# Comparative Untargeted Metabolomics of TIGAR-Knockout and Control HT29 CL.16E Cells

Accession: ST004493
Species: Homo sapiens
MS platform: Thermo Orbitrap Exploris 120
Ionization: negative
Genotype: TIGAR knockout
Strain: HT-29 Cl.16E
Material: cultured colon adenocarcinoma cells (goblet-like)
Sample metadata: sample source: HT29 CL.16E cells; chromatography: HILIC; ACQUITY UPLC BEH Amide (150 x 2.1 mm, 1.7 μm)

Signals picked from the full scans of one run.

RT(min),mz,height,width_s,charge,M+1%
1.07,241.0250,7.8e5,7,-,-
1.07,481.2571,6.7e5,2,1,30
1.08,125.0164,1.8e6,4,-,-
1.08,294.2439,1.5e6,3,1,31
1.08,226.1813,8.7e5,2,1,16
1.08,79.9573,4.7e6,2,-,-
1.08,171.1391,2.8e6,2,1,14
1.08,197.0011,1.2e6,3,-,-
1.08,559.5209,9.3e5,2,1,36
1.08,310.2389,7.8e5,2,1,19
1.08,99.0087,5.5e5,3,-,-
1.08,214.0091,5.5e5,6,-,-
1.09,120.9755,9.9e5,4,-,-
1.09,326.0317,8.1e5,3,-,-
1.09,299.2592,7.1e5,3,-,-
1.09,389.1213,6.8e5,8,-,-
1.09,89.9655,6.2e5,4,-,-
1.09,93.0346,5.5e5,2,-,-
1.09,453.1764,4.8e5,2,1,32
1.09,181.0506,8.2e5,1,-,-
1.09,262.9414,8.1e5,2,-,-
1.09,292.2283,7.6e5,2,-,-
1.09,240.0561,5.8e5,2,-,-
1.10,240.9595,7.3e5,2,-,-
1.10,279.1238,2.2e6,2,1,17
1.10,158.9118,1.5e6,15,-,-
1.10,149.0608,1.5e6,2,1,15
1.10,160.9114,1.2e6,1,-,-
1.10,183.0728,5.6e5,6,-,-
1.11,449.1734,1.8e6,2,1,25
1.11,183.9675,1.1e6,21,-,-
1.11,433.2028,1.0e6,2,1,25
1.11,827.4012,9.0e5,1,1,58
1.11,456.2024,7.7e5,1,1,20
1.11,145.0506,6.6e5,2,-,-
1.11,413.1965,5.8e5,2,1,34
1.11,119.0170,2.2e6,3,-,-
1.11,85.0295,1.7e6,2,-,-
1.11,183.0619,7.3e5,7,-,-
1.11,298.2752,1.2e6,2,1,28
1.11,509.2883,1.0e6,3,1,24
1.12,296.2596,4.9e6,2,1,21
1.13,205.0482,2.9e6,9,1,11
1.13,278.2490,2.8e6,2,1,15
1.13,129.0194,9.3e5,6,-,-
1.13,276.2333,4.8e5,2,-,-
1.13,139.0765,5.6e6,3,-,-
1.13,160.9114,1.4e6,17,-,-
1.14,221.0222,8.6e5,8,-,-
1.14,195.0411,7.1e5,19,-,-
1.14,154.9474,5.6e5,9,-,-
1.14,370.3322,6.8e5,2,1,27
1.14,326.2702,5.7e5,2,-,-
1.15,483.2726,5.1e5,2,1,25
1.15,260.0154,2.6e6,6,1,12
1.16,121.0295,3.1e6,2,1,8
1.16,85.0295,1.2e6,6,-,-
1.16,153.9816,9.7e5,5,-,-
1.16,312.2545,1.3e6,5,-,-
1.16,271.2279,7.9e5,4,1,20
1.17,623.4165,6.1e5,3,1,41
1.17,310.2389,5.3e5,3,1,15
1.18,119.0170,2.5e6,5,-,-
1.18,166.0622,1.9e6,1,-,-
1.18,112.9611,1.3e6,11,-,-
1.19,395.2435,3.6e6,2,1,25
1.19,431.2203,1.5e6,2,1,30
1.19,116.9286,2.2e6,6,-,-
1.19,166.0622,2.2e6,2,1,9
1.19,80.9652,8.7e5,12,-,-
1.19,194.0571,7.9e5,3,-,-
1.20,127.0134,1.4e6,2,-,-
1.20,143.1078,1.2e6,2,-,-
1.20,253.0401,9.0e5,2,-,-
1.20,270.1170,8.3e5,7,1,24
1.20,429.1238,5.3e5,2,1,23
1.21,212.0023,1.8e6,9,-,-
1.21,435.3589,7.2e5,2,1,28
1.22,198.9981,1.0e6,8,-,-
1.22,358.1865,9.3e5,5,1,26
1.22,299.0265,5.0e5,32,-,-
1.22,215.0020,4.8e6,9,1,9
1.22,619.3368,9.1e5,2,1,39
1.23,184.0699,2.5e6,2,-,-
1.23,149.0608,7.5e5,2,-,-
1.24,314.2702,1.5e6,2,1,18
1.24,198.0045,5.3e5,9,-,-
1.25,350.2462,6.9e5,3,1,19
1.25,158.9118,1.3e6,3,-,-
1.26,198.9981,1.5e6,3,1,12
1.26,116.9345,6.2e5,13,-,-
1.26,95.9523,4.7e5,8,-,-
1.26,197.0011,4.6e6,11,-,-
1.27,114.9363,1.4e6,12,-,-
1.28,465.1683,2.0e6,2,1,27
1.28,252.0433,1.5e6,10,1,14
1.29,198.9981,1.4e6,1,-,-
1.29,158.9118,1.4e6,7,-,-
1.29,152.0273,5.2e5,9,-,-
1.30,763.5136,5.0e5,2,1,46
1.30,96.9698,1.1e6,3,-,-
1.30,447.2152,5.5e6,2,1,24
1.30,196.0171,1.1e6,8,1,16
1.31,94.9251,2.0e6,4,-,-
1.31,198.9981,1.3e6,6,-,-
1.31,735.4823,6.2e5,2,1,48
1.32,481.1633,5.8e6,3,1,28
1.32,167.8367,5.1e5,6,-,-
1.33,96.9698,1.3e6,2,-,-
1.34,226.0276,3.4e6,8,1,12
1.34,275.0344,2.7e6,18,1,10
1.35,184.9379,8.7e5,9,-,-
1.35,136.8917,5.3e5,42,-,-
1.36,375.1575,2.6e6,2,1,18
1.37,167.8367,4.9e5,2,-,-
1.37,92.9280,4.6e6,6,-,-
1.37,96.9698,1.6e6,3,-,-
1.38,346.1169,1.8e6,85,-,-
1.38,108.9020,9.6e5,5,-,-
1.38,758.4728,9.0e5,2,1,43
1.38,79.9573,8.7e5,9,-,-
1.38,110.8990,5.6e5,6,-,-
1.38,402.1433,5.6e5,63,-,-
1.38,505.3775,4.7e5,2,-,-
1.38,304.1071,7.0e5,71,-,-
1.38,357.2212,6.4e5,2,-,-
1.38,366.2412,6.2e5,2,-,-
1.38,123.9021,4.8e5,11,-,-
1.39,241.0466,4.5e6,18,1,9
1.39,444.2236,2.5e6,2,1,23
1.39,304.0940,2.4e6,2,-,-
1.39,478.2937,9.0e5,2,-,-
1.39,303.1385,8.1e5,1,-,-
1.39,327.1386,7.9e5,2,-,-
1.39,181.0061,7.8e5,2,-,-
1.39,476.2781,7.8e5,1,-,-
1.39,348.1140,6.4e5,71,-,-
1.39,445.1864,6.4e5,1,-,-
1.39,359.2102,5.0e5,1,-,-
1.39,461.1813,4.6e5,2,-,-
1.39,479.1476,6.1e6,2,1,25
1.39,242.0404,4.3e6,2,1,13
1.39,480.2004,2.0e6,2,1,21
1.39,343.0883,1.9e6,2,1,20
1.39,509.1219,1.8e6,2,1,23
1.39,443.1708,1.6e6,2,1,28
1.39,229.1346,1.2e6,2,-,-
1.39,320.1351,1.0e6,2,-,-
1.39,277.1558,9.6e5,2,-,-
1.39,169.0618,9.6e5,6,-,-
1.39,471.3247,9.6e5,2,1,30
1.39,452.2781,9.4e5,1,-,-
1.39,268.1322,9.2e5,1,-,-
1.39,493.1269,6.5e5,5,-,-
1.39,151.0513,5.5e5,3,-,-
1.39,198.0326,4.7e5,2,-,-
1.39,202.1085,4.6e6,1,1,9
1.39,459.1658,2.3e6,2,1,35
1.39,270.2075,1.7e6,1,-,-
1.39,966.5537,1.3e6,2,1,53
1.39,311.1267,5.5e5,1,-,-
1.39,98.0247,5.4e5,3,-,-
1.40,495.1425,5.7e6,2,1,27
1.40,772.5287,3.9e6,2,1,43
1.40,774.5448,2.3e6,2,1,54
1.40,243.1714,1.7e6,1,-,-
1.40,364.2254,1.7e6,2,1,24
1.40,734.5135,1.2e6,1,1,54
1.40,200.0499,1.1e6,2,-,-
1.40,80.0557,1.1e6,1,-,-
1.40,315.1749,1.0e6,1,1,21
1.40,82.9464,1.0e6,2,-,-
1.40,790.5401,9.8e5,1,1,39
1.40,760.5285,8.9e5,2,1,45
1.40,641.2110,8.0e5,2,1,39
1.40,348.1018,7.9e5,2,-,-
1.40,804.4721,7.3e5,2,1,65
1.40,736.5281,7.0e5,1,-,-
1.40,741.3819,5.8e5,1,1,43
1.40,305.0970,5.6e5,2,-,-
1.40,80.2797,5.6e5,1,-,-
1.40,83.1703,5.2e5,1,-,-
1.40,780.4721,4.9e5,2,-,-
1.40,718.4817,4.7e5,1,-,-
1.40,692.4665,4.7e5,1,-,-
1.40,497.1581,5.8e6,2,1,27
1.40,192.0666,5.5e6,1,1,12
1.40,764.5240,5.4e6,1,1,46
1.40,883.5343,5.2e6,2,1,51
1.40,881.5185,4.6e6,2,1,42
1.40,885.5499,4.5e6,2,1,50
1.40,469.3645,3.5e6,1,1,29
1.40,909.5498,2.9e6,1,1,47
1.40,742.5395,2.8e6,2,1,49
1.40,736.4927,2.6e6,2,1,48
1.40,788.5237,2.5e6,1,1,49
1.40,74.0247,2.4e6,1,-,-
1.40,738.5088,2.2e6,2,1,40
1.40,740.5242,2.1e6,1,1,37
1.40,224.0677,2.0e6,3,-,-
1.40,220.0649,1.9e6,1,-,-
1.40,672.4974,1.6e6,1,1,43
1.40,277.0961,1.6e6,81,1,13
1.40,698.5132,1.6e6,1,1,47
1.40,911.5646,1.6e6,1,1,49
1.40,264.0215,1.3e6,1,-,-
1.40,843.5390,1.3e6,1,1,51
1.40,869.5549,1.2e6,1,1,51
1.40,734.4772,1.1e6,2,1,39
1.40,327.0674,1.1e6,3,-,-
1.40,667.1903,1.1e6,1,-,-
1.40,388.1873,1.1e6,1,-,-
1.40,712.4924,1.0e6,2,1,37
1.40,343.2055,1.0e6,2,-,-
1.40,867.5391,9.4e5,1,1,35
1.40,331.1068,9.0e5,1,-,-
1.40,700.5297,8.5e5,1,-,-
1.40,371.1042,8.2e5,108,-,-
1.40,188.0354,7.7e5,1,-,-
1.40,690.4503,7.6e5,1,-,-
1.40,386.2114,7.6e5,1,-,-
1.40,467.2867,7.4e5,1,-,-
1.40,203.0866,7.4e5,2,-,-
1.40,778.4561,7.2e5,2,1,43
1.40,505.3431,6.9e5,1,-,-
1.40,666.4507,6.9e5,2,1,48
1.40,227.0673,6.9e5,9,-,-
1.40,760.4926,6.6e5,2,-,-
1.40,664.4351,6.2e5,1,-,-
1.40,380.2204,6.1e5,2,-,-
1.40,400.1009,6.1e5,73,-,-
1.40,761.4958,6.0e5,1,-,-
1.40,696.4975,5.5e5,2,-,-
1.40,144.0455,5.2e5,1,-,-
1.40,374.1751,5.1e5,1,-,-
1.40,407.1275,5.0e5,1,-,-
1.40,228.0449,4.7e5,2,-,-
1.40,485.3037,4.6e5,1,-,-
1.41,511.1375,3.2e6,2,1,27
1.41,833.5186,3.1e6,2,1,50
1.41,202.0788,3.1e6,2,1,13
1.41,857.5184,2.9e6,2,1,50
1.41,683.3760,2.8e6,2,1,35
1.41,861.5498,2.3e6,2,1,61
1.41,686.4766,2.1e6,2,1,44
1.41,333.1112,1.3e6,9,1,16
1.41,688.4929,1.3e6,2,1,46
1.41,390.1797,1.3e6,2,1,21
1.41,855.5034,1.0e6,1,1,40
1.41,229.1558,9.2e5,2,-,-
1.41,907.5341,9.2e5,2,1,63
1.41,283.0507,8.9e5,1,-,-
1.41,225.0517,5.9e5,8,-,-
1.41,835.5343,3.0e6,2,1,50
1.41,354.2029,2.9e6,2,1,20
1.41,807.5032,2.4e6,2,1,47
1.41,278.1528,5.7e5,2,-,-
1.41,165.8373,4.7e5,4,-,-
1.42,178.0509,1.6e6,2,-,-
1.42,398.2657,6.7e5,2,-,-
1.42,805.4883,5.6e5,2,-,-
1.42,188.0928,5.0e5,2,-,-
1.43,285.1262,3.1e6,4,1,17
1.43,92.9280,5.2e6,62,-,-
1.43,94.9250,3.8e6,3,-,-
1.43,208.0649,1.8e6,3,1,11
1.45,96.9221,6.7e5,93,-,-
1.45,826.5532,5.5e5,4,1,60
1.45,190.0543,5.4e5,6,1,22
1.46,176.0387,5.1e5,5,-,-
1.47,182.9641,3.9e6,6,1,4
1.48,198.0343,1.1e6,4,-,-
1.49,96.9698,1.8e6,63,-,-
1.50,98.9668,7.3e5,60,-,-
1.50,140.9863,8.7e5,19,-,-
1.55,339.0577,5.4e5,7,-,-
1.56,124.9716,6.5e5,14,-,-
1.56,91.0553,1.1e6,13,-,-
1.56,228.0449,4.6e5,23,-,-
1.57,163.0401,8.0e5,12,-,-
1.57,114.9363,5.1e5,7,-,-
1.57,87.0087,3.5e6,8,1,4
1.57,110.8990,5.1e5,17,-,-
1.57,379.0617,1.2e6,3,1,23
1.57,192.0488,9.2e5,3,-,-
1.57,333.0916,6.9e5,3,1,20
1.58,256.9973,2.0e6,9,-,-
1.60,196.0171,2.2e6,11,-,-
1.60,198.0141,7.8e5,10,1,19
1.62,134.0472,7.3e5,67,-,-
1.62,152.0273,6.5e5,11,-,-
1.62,200.0499,8.8e5,27,-,-
1.62,583.3600,7.2e5,2,1,29
1.63,619.3367,2.8e6,2,1,36
1.66,513.3200,9.9e5,13,1,28
1.67,196.0112,6.7e5,5,-,-
1.68,101.0356,7.8e5,5,-,-
1.68,166.0179,6.1e5,11,-,-
1.71,795.5318,9.3e5,27,-,-
1.71,840.5320,7.3e5,8,1,53
1.73,795.5508,1.2e6,26,-,-
1.73,842.5496,5.0e5,23,-,-
1.73,198.0344,4.7e5,12,-,-
1.74,752.5367,9.7e5,29,-,-
1.75,300.0396,4.7e5,95,-,-
1.76,796.5441,8.3e5,29,-,-
1.76,816.5327,5.9e5,22,-,-
1.76,342.0775,5.3e5,54,-,-
1.76,820.5635,3.1e6,23,-,-
1.76,398.1039,1.4e6,113,-,-
1.76,279.0932,5.2e5,71,-,-
1.78,822.5591,1.0e6,23,1,54
1.78,790.5162,5.7e5,28,-,-
1.78,554.2894,5.3e5,27,-,-
1.79,821.5669,1.4e6,24,-,-
1.79,552.2732,1.4e6,27,-,-
1.79,814.5166,4.7e5,18,1,59
1.79,778.5523,6.3e5,22,-,-
1.81,818.5483,9.6e5,21,1,50
1.84,333.1111,5.5e5,7,-,-
1.89,806.5471,5.2e5,19,-,-
1.90,210.0175,4.8e5,19,-,-
1.90,794.5469,2.4e6,28,-,-
1.91,348.1326,8.4e5,98,-,-
1.93,797.5479,5.0e5,26,1,27
1.95,349.1053,2.1e6,11,-,-
1.96,135.9451,6.1e6,5,-,-
1.98,130.0591,6.2e5,22,-,-
1.98,194.0571,5.4e5,61,-,-
1.99,351.1024,6.1e5,12,-,-
2.01,277.0137,5.7e5,33,-,-
2.03,780.5318,5.1e5,29,-,-
2.08,767.5195,3.2e6,36,-,-
2.12,824.4756,5.3e5,22,-,-
2.12,99.0088,7.3e5,19,-,-
2.13,764.5003,2.3e6,35,-,-
2.13,769.5161,1.0e6,34,-,-
2.13,206.0207,4.9e5,22,-,-
2.15,768.5119,2.4e6,34,-,-
2.15,528.2732,1.8e6,29,1,35
2.15,476.2781,1.2e6,9,-,-
2.15,765.5038,1.0e6,34,-,-
2.15,276.0296,1.0e6,44,-,-
2.15,474.2624,8.2e5,12,1,28
2.18,109.9420,5.0e5,74,-,-
2.19,506.2888,1.2e6,31,-,-
2.19,171.0564,5.0e5,24,-,-
2.24,689.9959,5.6e5,4,-,-
2.24,687.9991,4.7e5,4,-,-
2.25,172.0404,6.1e5,23,-,-
2.26,500.3215,4.6e5,2,-,-
2.27,111.0200,5.3e5,8,-,-
2.27,230.0241,5.0e5,48,-,-
2.28,526.2575,1.5e6,31,1,26
2.28,96.9601,9.0e5,9,-,-
2.28,513.3200,5.8e5,5,-,-
2.32,738.4848,1.8e6,36,-,-
2.32,740.5008,6.2e5,19,1,46
2.35,75.0087,1.2e6,18,-,-
2.35,740.4813,5.1e5,18,-,-
2.35,739.4882,7.8e5,17,-,-
2.36,115.0401,4.0e6,9,1,7
2.38,185.0036,1.7e6,9,-,-
2.38,197.0568,5.3e5,82,-,-
2.39,183.0066,5.0e6,9,-,-
2.39,177.0404,1.9e6,19,-,-
2.39,746.5132,1.0e6,13,-,-
2.39,193.9791,7.7e5,75,-,-
2.40,731.9995,6.9e5,8,-,-
2.40,240.0281,2.8e6,20,-,-
2.40,332.0591,2.0e6,20,-,-
2.40,242.0251,1.0e6,18,-,-
2.40,747.5166,5.4e5,11,-,-
2.41,982.0106,8.1e5,35,-,-
2.41,139.9381,5.6e5,65,-,-
2.42,334.0560,5.9e5,24,-,-
2.44,748.5295,5.3e5,16,1,52
2.48,834.6775,5.8e5,24,-,-
2.48,125.9464,5.5e5,62,-,-
2.48,123.9493,5.2e5,56,-,-
2.48,157.0771,5.0e5,22,-,-
2.48,80.9652,5.0e6,8,-,-
2.48,720.4975,1.2e6,9,1,49
2.49,839.0055,1.0e6,14,-,-
2.50,279.0293,5.9e5,36,-,-
2.50,722.5138,7.4e5,11,-,-
2.51,87.0087,3.6e6,16,-,-
2.51,730.0025,6.6e5,14,-,-
2.52,839.3374,1.1e6,48,-,-
2.53,877.7583,4.6e5,4,-,-
2.54,87.9726,1.1e6,67,-,-
2.54,287.0860,9.4e5,5,1,19
2.54,238.0122,9.2e5,5,-,-
2.54,201.0669,6.4e5,29,-,-
2.55,947.0080,5.0e5,5,-,-
2.55,243.0961,3.1e6,5,1,15
2.55,1015.3486,5.5e5,4,-,-
2.56,785.0032,7.4e5,6,-,-
2.56,478.2572,6.8e5,25,-,-
2.56,116.0353,5.6e5,31,-,-
